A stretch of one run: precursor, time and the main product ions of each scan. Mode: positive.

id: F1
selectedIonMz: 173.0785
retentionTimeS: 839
# mz	height
173.079	1000
130.057	70
END

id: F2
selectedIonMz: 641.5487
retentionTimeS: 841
# mz	height
641.550	1000
639.532	326
639.419	25
639.226	9
638.532	10
638.353	13
633.364	12
632.132	10
628.270	9
622.927	22
622.876	10
606.450	10
575.539	11
486.308	13
477.206	10
441.023	25
433.135	16
428.269	9
428.004	10
420.880	13
389.260	10
292.163	14
287.685	13
276.845	22
247.166	10
242.845	11
162.987	18
87.043	17
END

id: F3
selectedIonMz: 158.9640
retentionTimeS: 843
# mz	height
158.963	104
90.975	1000
END

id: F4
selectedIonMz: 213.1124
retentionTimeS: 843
# mz	height
213.114	1000
173.106	81
END

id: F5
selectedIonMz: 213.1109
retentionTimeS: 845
# mz	height
213.114	1000
198.115	87
END

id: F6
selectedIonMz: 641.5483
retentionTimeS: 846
# mz	height
641.548	1000
639.685	28
639.532	513
638.750	13
638.528	19
637.560	44
636.819	18
634.193	21
631.766	13
593.606	18
572.263	16
555.328	27
530.494	15
473.934	18
471.166	14
429.289	15
355.923	11
330.249	28
301.898	21
298.976	31
293.193	37
258.008	33
246.927	21
200.953	21
198.113	16
117.086	22
END

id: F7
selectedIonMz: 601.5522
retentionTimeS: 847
# mz	height
601.553	1000
599.534	316
599.294	44
599.154	32
598.590	31
598.553	36
582.253	29
558.185	51
553.991	42
535.525	34
496.279	44
469.277	29
467.816	45
420.764	42
377.245	35
367.982	34
362.928	85
352.808	34
331.230	48
307.958	48
298.973	36
279.185	51
269.993	41
252.876	35
248.164	39
226.955	36
158.963	32
123.092	48
END

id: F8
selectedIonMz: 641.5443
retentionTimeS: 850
# mz	height
641.546	1000
639.530	480
638.677	20
638.439	20
638.365	20
636.956	16
628.387	17
624.274	14
622.933	20
622.692	25
616.108	19
576.003	12
571.277	20
512.996	16
502.963	19
501.794	12
500.658	14
472.849	14
471.830	13
406.976	12
404.870	15
345.968	17
330.249	15
294.937	12
283.266	12
212.103	12
165.138	12
149.054	11
END

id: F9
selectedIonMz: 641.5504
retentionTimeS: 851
# mz	height
641.547	1000
639.531	576
639.453	34
639.424	30
639.264	24
639.098	20
639.053	17
638.517	14
638.189	29
630.455	14
627.203	15
620.070	16
608.161	16
601.294	14
573.077	12
570.910	14
473.978	13
464.863	12
423.808	19
330.254	15
87.043	17
END

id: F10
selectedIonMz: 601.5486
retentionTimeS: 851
# mz	height
601.555	1000
599.542	254
599.320	52
597.590	62
592.233	64
510.903	64
472.989	40
400.994	54
385.157	40
380.253	64
362.936	57
362.896	69
337.933	49
331.207	64
315.967	47
305.085	47
301.200	47
294.950	81
256.920	91
200.931	52
200.869	94
199.130	69
174.999	59
155.960	49
100.083	74
90.974	62
83.087	44
80.946	54
END

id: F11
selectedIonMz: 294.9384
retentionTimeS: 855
# mz	height
293.211	149
293.127	49
249.154	97
246.991	72
229.160	49
226.951	1000
168.036	69
161.064	52
161.021	43
158.962	181
129.002	60
128.115	66
119.061	52
107.966	40
92.978	40
END

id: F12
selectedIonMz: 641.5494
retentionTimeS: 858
# mz	height
641.548	1000
639.596	20
639.530	542
639.423	31
638.688	15
638.521	12
637.975	18
637.680	20
633.521	15
623.178	17
610.390	17
608.649	18
590.232	11
584.884	11
526.817	18
477.173	14
440.813	12
390.862	12
370.987	11
358.051	12
315.012	15
277.795	12
250.879	13
233.135	18
184.888	14
157.158	17
81.031	13
END

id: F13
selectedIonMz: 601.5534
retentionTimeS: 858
# mz	height
601.555	1000
599.960	56
599.536	633
598.523	51
598.482	56
517.348	54
496.832	64
496.343	84
467.299	59
463.912	56
447.294	66
431.918	71
409.264	105
362.940	138
351.221	69
314.341	59
305.876	74
300.954	69
294.947	87
293.213	54
267.126	69
230.995	66
226.952	314
190.021	69
158.958	61
142.938	71
121.068	71
90.974	102
END

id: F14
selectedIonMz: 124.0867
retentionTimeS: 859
# mz	height
124.087	1000
83.059	15
END

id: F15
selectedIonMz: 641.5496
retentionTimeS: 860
# mz	height
641.548	1000
639.531	549
639.430	28
639.366	18
639.097	22
638.855	22
638.452	36
626.817	15
622.416	21
608.922	38
607.439	32
561.750	18
559.736	15
513.160	15
461.363	22
453.224	22
449.466	15
438.269	19
436.779	22
401.124	21
371.784	15
368.864	17
357.278	18
330.246	15
316.066	16
311.015	18
306.899	17
228.817	34
END

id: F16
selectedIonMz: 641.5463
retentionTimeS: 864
# mz	height
641.546	1000
639.531	623
639.417	36
639.351	14
638.501	27
637.936	28
629.542	14
626.609	23
623.184	19
622.914	20
573.170	14
524.889	34
523.831	14
501.759	23
471.957	21
332.286	19
226.958	17
162.995	16
162.047	21
159.139	36
137.094	15
101.070	16
90.980	20
END

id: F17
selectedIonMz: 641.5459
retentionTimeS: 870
# mz	height
641.548	1000
639.529	623
638.999	21
638.457	14
637.950	63
637.429	18
622.424	14
617.821	25
598.352	13
571.243	20
502.945	14
474.861	21
469.975	25
435.296	17
330.162	21
325.218	21
287.173	21
284.272	15
277.220	22
271.142	16
233.184	28
216.922	18
162.053	17
138.976	17
103.072	39
102.076	17
101.068	59
100.111	23
END

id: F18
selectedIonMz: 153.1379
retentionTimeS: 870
# mz	height
153.138	1000
153.101	144
153.063	62
152.123	192
152.093	96
END

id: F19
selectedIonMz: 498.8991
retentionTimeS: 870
# mz	height
498.904	86
497.304	158
497.237	95
496.571	86
496.422	95
459.253	100
456.844	81
452.981	86
435.219	77
430.904	77
363.180	100
362.926	59
361.275	95
328.106	81
295.893	91
294.915	59
226.951	1000
226.916	50
226.127	104
225.000	95
184.886	290
183.063	86
163.001	235
161.011	122
158.964	276
124.965	145
95.084	122
90.977	276
END

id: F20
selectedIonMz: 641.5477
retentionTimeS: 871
# mz	height
641.548	1000
639.528	499
639.460	35
639.409	24
637.929	23
632.013	20
622.671	24
621.471	18
609.283	20
538.542	37
456.833	20
444.498	29
442.974	22
424.916	20
368.153	21
352.954	18
333.285	29
264.969	23
245.224	30
242.928	19
226.022	25
215.151	33
199.181	21
177.017	20
175.150	19
166.098	22
158.965	43
101.069	34
END

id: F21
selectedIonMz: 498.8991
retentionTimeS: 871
# mz	height
497.006	109
496.210	64
457.239	109
430.921	154
398.790	60
364.770	83
362.923	90
339.289	109
326.882	75
315.136	64
298.930	83
294.926	83
284.814	64
284.185	102
266.010	117
260.887	71
259.104	120
252.881	64
241.089	71
230.985	79
226.951	1000
195.122	79
191.972	105
184.890	165
160.015	98
158.964	489
108.091	147
90.976	361
END

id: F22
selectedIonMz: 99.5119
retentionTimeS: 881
# mz	height
98.007	166
97.994	48
97.008	1000
89.001	165
88.946	35
88.004	443
83.998	38
79.000	23
75.942	36
74.930	48
END

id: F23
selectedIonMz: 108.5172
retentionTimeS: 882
# mz	height
107.012	239
106.014	211
98.012	1000
97.950	134
97.010	380
96.010	204
89.007	246
86.007	218
END

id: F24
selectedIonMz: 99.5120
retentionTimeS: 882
# mz	height
98.008	114
97.010	1000
95.999	25
92.947	29
88.004	273
87.003	46
83.996	40
80.993	28
78.999	100
END

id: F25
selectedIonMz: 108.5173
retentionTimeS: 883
# mz	height
106.016	310
100.012	114
99.948	219
99.015	148
98.014	757
97.950	152
97.011	557
96.009	971
95.008	119
89.961	119
89.008	133
88.009	390
87.003	1000
86.027	57
86.005	195
82.992	114
END

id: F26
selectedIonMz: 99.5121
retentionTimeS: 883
# mz	height
98.008	137
97.009	1000
96.979	25
96.009	467
92.944	29
89.003	30
88.003	255
87.004	492
77.998	35
END

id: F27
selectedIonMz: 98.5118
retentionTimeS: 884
# mz	height
97.010	185
96.009	1000
95.012	128
90.948	27
88.042	27
88.002	128
87.004	834
86.964	37
86.005	76
77.998	60
77.000	25
END

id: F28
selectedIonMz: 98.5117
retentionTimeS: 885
# mz	height
97.009	52
96.009	1000
95.012	67
90.948	58
88.953	23
88.003	28
87.004	883
86.982	24
86.005	56
77.998	41
END

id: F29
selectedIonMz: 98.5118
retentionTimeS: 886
# mz	height
97.009	65
96.009	955
95.012	64
90.947	31
90.010	21
88.007	45
87.004	1000
86.008	23
77.998	87
77.001	29
END

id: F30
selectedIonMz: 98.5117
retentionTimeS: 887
# mz	height
97.007	29
96.009	897
95.014	83
88.004	26
87.004	1000
86.006	30
77.999	84
END

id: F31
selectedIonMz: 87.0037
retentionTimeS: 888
# mz	height
87.003	883
77.985	1000
END

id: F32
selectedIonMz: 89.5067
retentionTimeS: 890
# mz	height
87.004	1000
86.006	130
77.998	95
END

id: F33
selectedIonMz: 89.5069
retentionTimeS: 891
# mz	height
87.004	1000
86.006	88
77.998	60
77.001	20
END

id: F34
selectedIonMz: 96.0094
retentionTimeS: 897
# mz	height
96.009	512
90.946	124
88.953	50
87.004	1000
86.975	27
86.006	522
83.000	40
81.934	35
78.000	125
END

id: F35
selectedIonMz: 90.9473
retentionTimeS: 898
# mz	height
90.948	107
87.004	1000
81.938	26
END

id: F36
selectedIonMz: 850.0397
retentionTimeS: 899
# mz	height
850.044	444
838.985	50
829.634	46
825.751	67
825.640	76
825.113	63
808.999	180
808.001	1000
807.037	63
788.227	76
783.635	52
779.163	50
772.057	44
764.907	103
752.374	69
750.221	65
736.746	113
734.007	52
719.841	69
695.988	44
667.202	44
514.130	59
369.348	44
332.931	52
287.925	50
205.020	52
135.119	48
95.086	82
END

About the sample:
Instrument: maXis
Study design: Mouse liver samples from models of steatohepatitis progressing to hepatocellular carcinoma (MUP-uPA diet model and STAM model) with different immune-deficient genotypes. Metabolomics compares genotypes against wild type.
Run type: blank
Project: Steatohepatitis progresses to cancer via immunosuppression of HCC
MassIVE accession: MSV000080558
